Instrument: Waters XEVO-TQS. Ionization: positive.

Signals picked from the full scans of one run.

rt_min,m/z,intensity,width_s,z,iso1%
5.35,790.394,7.6e6,8,-,-
5.35,740.523,7.0e6,18,-,-
5.39,764.274,1.9e7,31,-,-
5.39,295.241,1.8e7,14,-,-
5.39,295.177,1.7e7,12,-,-
5.39,765.363,1.5e7,24,-,-
5.39,295.305,1.5e7,16,-,-
5.39,295.113,1.4e7,24,-,-
5.39,294.857,1.4e7,18,-,-
5.39,294.921,1.4e7,18,-,-
5.39,295.369,1.4e7,16,-,-
5.39,294.664,1.3e7,18,-,-
5.39,294.729,1.3e7,14,-,-
5.39,295.433,1.1e7,16,-,-
5.39,765.555,1.1e7,31,-,-
5.39,765.811,8.2e6,24,-,-
5.39,765.939,8.1e6,29,-,-
5.39,237.996,7.5e6,51,-,-
5.42,772.341,3.9e7,6,-,-
5.42,772.277,3.7e7,6,-,-
5.42,764.402,2.2e7,37,-,-
5.42,764.146,1.9e7,29,-,-
5.42,294.985,1.5e7,18,-,-
5.42,294.792,1.2e7,27,-,-
5.42,237.612,6.8e6,41,-,-
5.45,235.499,2.0e7,82,-,-
5.45,464.145,1.6e7,8,-,-
5.45,464.273,1.4e7,8,-,-
5.45,763.890,1.1e7,33,-,-
5.49,238.124,8.8e6,51,-,-
5.49,836.039,7.6e6,33,-,-
5.52,236.139,3.1e7,82,-,-
5.52,234.090,3.0e7,57,-,-
5.52,233.642,2.9e7,55,-,-
5.52,233.514,2.4e7,55,-,-
5.52,237.740,7.9e6,88,-,-
5.52,178.060,7.8e6,59,-,-
5.52,237.804,7.8e6,55,-,-
5.52,238.188,6.6e6,37,-,-
5.56,235.755,3.4e7,57,-,-
